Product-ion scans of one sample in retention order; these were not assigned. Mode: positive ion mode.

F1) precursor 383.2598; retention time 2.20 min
mz_array = { 383.2586,123.0418,206.1993,159.2031,281.8808 };
intensity_array = { 100,8,7,7,7 };

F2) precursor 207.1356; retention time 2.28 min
mz_array = { 115.9645,133.9749,84.9604,184.0016,165.9911,165.1136,143.9968,207.1387,116.9720,148.0870,156.9911,125.9865,166.0979 };
intensity_array = { 100,38,13,12,8,6,5,4,3,3,2,2,2 };

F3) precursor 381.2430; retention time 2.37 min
mz_array = { 381.2434,264.2687,189.0055,145.9423,249.0076,188.7805 };
intensity_array = { 100,20,7,6,6,6 };

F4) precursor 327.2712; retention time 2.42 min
mz_array = { 95.0166,327.2714,77.0061,263.8902,309.2620,95.0863,318.7082,301.1555,71.0859,316.1118,131.0085,83.0866 };
intensity_array = { 100,32,21,12,7,7,6,6,5,5,5,5 };

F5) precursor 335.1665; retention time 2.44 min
mz_array = { 335.1685,333.1514,184.0738,331.1364,91.9199,215.0531,285.1333,123.0814,119.1005,51.9508 };
intensity_array = { 100,36,16,13,9,8,6,6,6,5 };

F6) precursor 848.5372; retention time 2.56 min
mz_array = { 184.0736,86.0971,146.9822,185.0777,125.0001,768.9435,188.9946,108.9360,261.8470,272.1819 };
intensity_array = { 100,31,17,7,6,4,4,3,3,3 };

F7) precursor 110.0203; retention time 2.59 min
mz_array = { 87.0047,88.0048,97.0100,77.9994,96.0098,72.9378,90.9482,86.0070 };
intensity_array = { 100,16,11,11,9,3,2,2 };

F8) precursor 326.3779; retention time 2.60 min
mz_array = { 326.3782,95.0165,77.0060,186.2218,81.0707,113.0269,118.0324,97.1023,95.0861,109.1020,71.0858,166.9125,69.0708,261.2928,57.0706,173.1012,83.0863,127.8342,138.9780,61.0108,55.0549 };
intensity_array = { 100,61,13,7,3,3,3,3,3,2,2,2,2,2,2,2,2,2,2,2,2 };

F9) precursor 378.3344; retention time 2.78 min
mz_array = { 378.3347,123.0424,309.3051 };
intensity_array = { 100,4,3 };

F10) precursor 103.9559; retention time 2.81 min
mz_array = { 62.9299,60.0815 };
intensity_array = { 100,9 };

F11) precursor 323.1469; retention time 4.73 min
mz_array = { 323.1465,235.1308,119.0402 };
intensity_array = { 100,14,7 };

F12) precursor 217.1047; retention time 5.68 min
mz_array = { 217.1040,175.0977,134.0712,176.0927,149.0818,80.9486 };
intensity_array = { 100,11,9,7,6,5 };

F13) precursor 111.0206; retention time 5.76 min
mz_array = { 88.0049,97.0101,89.0025,87.0047,98.0079,70.0659,78.9997 };
intensity_array = { 100,54,24,20,16,10,2 };

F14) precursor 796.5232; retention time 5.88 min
mz_array = { 184.0736,86.0971,162.9559,146.9819,125.0000,185.0771,57.0706,95.0861,81.0705,71.0736,100.1128 };
intensity_array = { 100,34,31,11,5,4,4,3,3,3,3 };

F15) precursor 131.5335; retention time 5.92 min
mz_array = { 88.0048,97.0100,89.0025,115.9644,98.0077,87.0047,117.9599,116.9725,62.9298,121.9664,113.9640,78.9994,100.0147 };
intensity_array = { 100,45,31,19,14,9,5,4,4,4,4,3,3 };

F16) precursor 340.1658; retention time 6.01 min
mz_array = { 191.0012,176.9856,205.0168,227.0373,187.0063,340.1662,159.0114,241.0531,192.0038,189.0055,132.9960,172.9907,201.0221,192.9983,171.0114,169.0323,183.0478,228.0418,173.0270,203.0014,337.1474,144.9962,231.0323,156.9959,185.0274,155.0166,174.9895,213.0222 };
intensity_array = { 100,49,36,34,29,22,21,20,20,19,19,19,18,17,16,15,15,15,14,14,14,13,12,12,12,11,11,10 };

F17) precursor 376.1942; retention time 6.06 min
mz_array = { 335.1671,333.1514,336.1696,334.1721,331.1349,255.0676,353.1789,351.1625,237.0567 };
intensity_array = { 100,21,16,8,6,3,3,3,2 };

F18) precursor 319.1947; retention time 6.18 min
mz_array = { 319.1948,272.8551,254.8454,244.8598,56.9657,273.8547,308.8094,140.8648,83.9603,168.1814 };
intensity_array = { 100,61,28,25,13,11,9,6,6,6 };

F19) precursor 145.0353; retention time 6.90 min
mz_array = { 122.0196,121.9665,84.9604,97.0081,118.9677,62.9299,90.9483,103.9560,55.9352,116.9728,72.9379,104.0089,78.9977 };
intensity_array = { 100,28,12,9,6,5,4,3,3,3,3,2,2 };

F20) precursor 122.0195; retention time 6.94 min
mz_array = { 122.0196,97.0082,99.0038,72.9379,78.9978,62.9299,116.9666,104.0093,60.9873,90.9484,80.9309,53.9399,120.0241,80.9457,100.0248,80.9933,84.9604,103.9560,113.9644,98.9413,99.9486,118.0349,79.0549 };
intensity_array = { 100,23,5,5,5,4,2,2,2,2,2,2,1,1,1,1,1,1,1,1,1,1,1 };

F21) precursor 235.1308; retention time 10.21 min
mz_array = { 235.1305,84.9603,171.0328,189.0437,212.9472,230.9568,177.0900,83.1027,91.9242,86.0250,141.1364,56.9658 };
intensity_array = { 100,9,9,8,5,5,5,4,4,3,3,3 };

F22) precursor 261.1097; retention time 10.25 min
mz_array = { 261.1093,84.9603,149.0238,172.0480,180.7915,191.0755,204.1089,93.9541,53.9291 };
intensity_array = { 100,16,11,9,7,7,7,7,5 };

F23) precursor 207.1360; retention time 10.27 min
mz_array = { 115.9645,133.9749,84.9603,184.0017,207.1370,143.9970,116.9729,165.9914,165.1136,102.9708,125.9868,156.9908,166.0979,148.0871 };
intensity_array = { 100,35,25,10,8,6,6,5,5,4,4,3,3,2 };

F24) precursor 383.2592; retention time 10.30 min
mz_array = { 383.2586,121.8502,180.2156,55.0398,53.0741 };
intensity_array = { 100,8,7,6,6 };

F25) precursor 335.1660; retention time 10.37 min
mz_array = { 335.1682,333.1512,184.0735,331.1377,283.1164,237.0574,178.2265,95.0861,103.9719,231.7972,102.1301 };
intensity_array = { 100,38,14,12,7,6,6,6,5,5,5 };

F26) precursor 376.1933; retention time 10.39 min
mz_array = { 335.1670,333.1510,336.1707,331.1351,334.1706,351.1638,237.0558,253.0593,255.0688 };
intensity_array = { 100,22,14,7,5,3,2,2,2 };

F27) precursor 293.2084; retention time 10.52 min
mz_array = { 293.2085,76.0130 };
intensity_array = { 100,5 };

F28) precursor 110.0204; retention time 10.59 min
mz_array = { 87.0047,77.9994,96.0099,88.0048,97.0100,72.9378,86.0069,90.9483,67.0550 };
intensity_array = { 100,11,11,10,6,3,2,2,2 };

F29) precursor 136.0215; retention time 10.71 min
mz_array = { 136.0217,121.0888,107.0862,95.0611,95.0859,67.0550,109.0766,109.1014,103.0688 };
intensity_array = { 100,5,3,2,2,2,2,2,2 };

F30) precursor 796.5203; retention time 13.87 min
mz_array = { 184.0735,86.0971,162.9558,146.9818,124.9999,185.0779,71.0736,737.4390,81.0707,57.0707,95.0862,740.1350,515.2491,109.1019,219.9523,166.0288,154.0403,68.0673 };
intensity_array = { 100,57,47,28,7,5,5,5,4,4,3,3,3,3,3,2,2,2 };

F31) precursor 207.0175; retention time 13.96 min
mz_array = { 115.9644,133.9748,184.0016,165.9910,116.9726,156.9907 };
intensity_array = { 100,33,11,7,5,4 };

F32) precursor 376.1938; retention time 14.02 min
mz_array = { 335.1671,333.1512,336.1697,331.1359,334.1660,255.0679,353.1786,351.1608,283.1145,237.0567 };
intensity_array = { 100,20,17,5,4,3,3,3,3,2 };

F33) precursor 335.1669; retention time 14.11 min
mz_array = { 335.1671,333.1512,331.1361,255.0681,329.1218,237.0579,283.1151,285.1300,90.9481,241.0536,151.0207,288.8811,281.0992,72.9380,230.8740,128.9641,270.8696,91.9228,84.9602,319.1954,143.8797,184.0050,133.9686,65.0349,55.0673 };
intensity_array = { 100,26,10,5,4,3,3,3,3,3,3,3,2,2,2,2,2,2,2,2,2,2,2,1,1 };

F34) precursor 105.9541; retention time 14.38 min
mz_array = { 64.9281,65.9412,97.0081,64.9555,78.9978,62.9299 };
intensity_array = { 100,19,17,4,4,2 };

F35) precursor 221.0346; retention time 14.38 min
mz_array = { 198.0188,84.9604,154.0289,221.0360,198.9291,156.9699,157.0179,216.9404,102.9705,175.9611,121.0269,121.0996,192.9116,129.8389,119.8577 };
intensity_array = { 100,28,12,8,8,6,4,4,4,4,3,3,3,3,3 };

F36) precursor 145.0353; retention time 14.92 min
mz_array = { 122.0196,121.9665,84.9603,97.0082,118.9678,62.9299,103.9562,104.0093,90.9482,140.9510,102.9706,116.9725 };
intensity_array = { 100,20,11,7,4,4,4,3,2,2,2,2 };

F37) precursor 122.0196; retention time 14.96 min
mz_array = { 122.0196,97.0082,78.9978,99.0038,62.9299,104.0091,72.9379,60.9872,116.9664,100.0249,84.9603,120.0239,53.9399,80.9307,90.9481,80.9932,80.9458,95.0498,103.9564,113.9641 };
intensity_array = { 100,22,5,4,4,3,2,2,2,2,1,1,1,1,1,1,1,1,1,1 };

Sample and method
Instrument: Q Exactive
Study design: Serum from mice infected with LCMV was profiled by untargeted LC-MS/MS using an extraction protocol with a No Phree kit.
Sample: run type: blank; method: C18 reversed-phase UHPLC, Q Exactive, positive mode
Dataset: Lab Serum Samples - No Phree Kit 020520
